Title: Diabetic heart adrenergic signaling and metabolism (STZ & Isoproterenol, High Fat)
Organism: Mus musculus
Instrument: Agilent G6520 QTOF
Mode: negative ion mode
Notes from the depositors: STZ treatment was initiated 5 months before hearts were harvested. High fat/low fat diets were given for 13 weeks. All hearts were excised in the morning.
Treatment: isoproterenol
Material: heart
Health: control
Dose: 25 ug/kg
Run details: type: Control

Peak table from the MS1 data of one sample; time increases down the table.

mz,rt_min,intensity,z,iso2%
849.469,0.16,2.2e3,-,-
257.908,0.18,8.7e2,-,-
675.453,0.23,1.1e3,-,-
863.527,0.23,9.3e2,-,-
675.467,0.26,9.0e2,-,-
465.110,0.26,8.4e2,-,-
566.520,0.26,8.3e2,-,-
959.935,0.28,1.4e3,-,-
233.032,0.30,7.9e2,-,-
258.907,0.43,1.9e3,-,-
817.609,0.43,8.2e2,-,-
465.102,0.46,9.6e2,-,-
847.564,0.49,8.0e2,-,-
1009.970,0.53,7.9e2,-,-
289.041,0.54,9.7e2,-,-
443.107,0.59,1.3e3,-,-
874.512,0.64,1.0e3,-,-
391.269,0.64,8.8e2,-,-
846.562,0.68,1.1e3,-,-
683.555,0.68,1.1e3,-,-
289.044,0.68,9.1e2,-,-
676.458,0.68,7.9e2,-,-
863.531,0.69,9.2e2,-,-
442.112,0.73,1.3e3,-,-
838.521,0.74,9.1e2,-,-
465.112,0.78,9.8e2,-,-
305.233,0.84,9.5e2,-,-
232.989,0.89,9.4e2,-,-
818.604,0.89,9.0e2,-,-
591.523,0.89,8.8e2,-,-
794.542,0.91,1.2e3,-,-
603.932,0.93,9.7e2,-,-
247.032,0.99,1.3e3,-,-
768.514,0.99,9.9e2,-,-
724.509,1.02,7.9e2,-,-
257.911,1.04,8.7e2,-,-
249.019,1.04,7.9e2,-,-
678.573,1.06,9.5e2,1,-
704.463,1.06,9.3e2,-,-
874.531,1.06,9.2e2,1,-
746.487,1.07,9.6e2,-,-
683.559,1.11,1.1e3,-,-
677.465,1.11,9.4e2,-,-
711.911,1.11,7.9e2,-,-
248.959,1.14,1.1e3,-,-
443.109,1.19,1.7e3,-,-
675.450,1.22,1.7e3,-,-
672.510,1.22,1.4e3,-,-
874.524,1.22,1.0e3,-,-
746.481,1.22,9.3e2,-,-
700.497,1.22,8.1e2,-,-
677.458,1.24,1.1e3,1,-
271.081,1.26,9.1e2,-,-
198.941,1.26,8.1e2,-,-
146.018,1.27,9.9e2,-,-
285.083,1.32,1.3e3,1,-
820.563,1.34,1.2e3,1,-
465.108,1.34,1.2e3,-,-
305.229,1.34,8.5e2,-,-
636.183,1.36,8.3e2,-,-
899.586,1.37,9.5e2,-,-
289.043,1.41,1.0e3,-,-
303.214,1.41,8.7e2,-,-
820.571,1.42,1.2e3,-,-
897.605,1.46,9.7e2,-,-
889.541,1.46,8.5e2,-,-
391.269,1.47,1.2e3,-,-
795.558,1.47,8.4e2,-,-
271.084,1.49,1.1e3,-,-
443.112,1.51,1.7e3,1,-
208.058,1.51,1.0e3,-,-
750.512,1.51,9.1e2,-,-
702.470,1.51,9.1e2,-,-
822.555,1.51,8.2e2,-,-
838.526,1.52,1.0e3,1,-
285.082,1.54,1.3e3,-,-
725.504,1.54,1.0e3,1,-
650.544,1.56,2.3e3,1,-
630.508,1.56,1.5e3,-,-
653.508,1.56,9.0e2,-,-
644.565,1.56,8.9e2,1,-
652.524,1.56,8.6e2,-,-
479.153,1.56,8.1e2,-,-
898.585,1.57,1.7e3,-,-
305.232,1.57,9.9e2,-,-
678.563,1.57,9.3e2,1,-
407.137,1.57,8.7e2,-,-
870.559,1.57,8.2e2,-,-
704.464,1.57,7.9e2,-,-
309.206,1.59,2.1e3,-,-
846.568,1.59,1.2e3,-,-
676.453,1.59,9.5e2,-,-
461.263,1.61,1.4e3,-,-
683.556,1.61,1.3e3,-,-
672.520,1.61,1.3e3,-,-
445.165,1.61,1.2e3,-,-
681.546,1.61,1.2e3,-,-
652.512,1.61,8.1e2,-,-
136.880,1.64,1.1e3,-,-
818.587,1.64,9.2e2,-,-
138.931,1.65,1.1e3,-,-
275.089,1.65,1.0e3,-,-
388.115,1.67,1.6e3,-,-
339.016,1.67,1.4e3,-,-
529.251,1.67,1.1e3,-,-
232.986,1.67,1.1e3,-,-
489.253,1.67,1.1e3,-,-
233.032,1.67,1.0e3,-,-
459.172,1.67,8.4e2,-,-
345.072,1.69,4.1e3,1,47
247.028,1.69,3.7e3,-,-
325.005,1.69,2.9e3,-,-
249.022,1.69,1.7e3,-,-
339.019,1.69,1.5e3,-,-
331.086,1.69,1.4e3,-,-
327.004,1.69,1.3e3,-,-
389.104,1.69,1.2e3,-,-
276.034,1.69,1.1e3,-,-
174.048,1.69,1.0e3,-,-
502.237,1.69,9.4e2,-,-
177.030,1.69,7.9e2,-,-
232.910,1.70,3.0e3,1,-
274.038,1.70,2.9e3,-,-
246.883,1.70,1.0e3,-,-
329.074,1.70,9.4e2,-,-
317.079,1.70,9.4e2,-,-
407.257,1.70,8.7e2,-,-
472.224,1.70,7.9e2,-,-
188.927,1.72,2.3e3,-,-
208.922,1.72,1.5e3,-,-
433.268,1.72,1.2e3,-,-
160.831,1.72,1.0e3,-,-
828.957,1.72,1.0e3,-,-
162.828,1.72,9.0e2,-,-
470.233,1.74,1.5e3,-,-
286.892,1.74,1.2e3,-,-
180.917,1.74,1.0e3,-,-
447.248,1.74,8.0e2,-,-
141.006,1.75,3.2e3,-,-
447.237,1.75,8.8e2,-,-
355.091,1.75,7.9e2,-,-
503.238,1.77,9.2e2,-,-
195.798,1.79,1.5e3,-,-
199.792,1.79,1.2e3,-,-
197.795,1.80,1.8e3,-,-
469.214,1.80,1.5e3,-,-
313.083,1.82,3.8e3,-,-
675.447,1.84,1.8e3,-,-
491.214,1.84,1.2e3,-,-
519.237,1.84,1.0e3,-,-
652.516,1.84,9.6e2,-,-
431.197,1.85,2.1e3,-,-
315.083,1.85,1.5e3,-,-
545.259,1.85,9.4e2,-,-
508.239,1.87,2.0e3,-,-
289.124,1.87,1.7e3,-,-
567.293,1.87,1.5e3,-,-
621.292,1.87,1.0e3,-,-
457.216,1.89,3.0e3,1,-
507.235,1.89,2.3e3,-,-
493.191,1.89,1.8e3,-,-
529.269,1.89,1.4e3,-,-
596.279,1.89,1.3e3,-,-
521.252,1.89,1.2e3,-,-
575.297,1.89,1.2e3,-,-
601.293,1.89,1.2e3,-,-
523.262,1.89,1.0e3,-,-
314.086,1.89,8.5e2,-,-
676.447,1.89,8.0e2,-,-
494.301,1.90,2.8e3,-,-
630.506,1.90,2.4e3,-,-
517.205,1.90,2.0e3,-,-
577.311,1.90,1.7e3,-,-
621.304,1.90,9.4e2,-,-
496.240,1.90,8.4e2,-,-
566.298,1.92,3.8e3,-,-
446.172,1.92,2.8e3,-,-
494.292,1.92,2.2e3,1,-
464.280,1.92,2.0e3,-,-
528.282,1.92,2.0e3,-,-
600.291,1.92,1.7e3,-,-
440.239,1.92,1.6e3,-,-
575.302,1.92,1.4e3,-,-
542.294,1.92,1.2e3,-,-
658.541,1.92,1.1e3,-,-
769.510,1.92,9.7e2,-,-
545.278,1.92,8.9e2,-,-
701.469,1.94,3.0e3,-,-
585.322,1.94,2.3e3,1,-
152.985,1.94,1.6e3,-,-
495.208,1.94,1.5e3,-,-
263.098,1.94,1.4e3,-,-
662.262,1.94,1.4e3,-,-
509.238,1.94,1.3e3,-,-
460.234,1.94,1.2e3,-,-
468.221,1.94,1.2e3,-,-
576.298,1.94,8.8e2,-,-
568.310,1.94,8.7e2,-,-
116.899,1.94,8.4e2,-,-
588.245,1.94,8.0e2,-,-
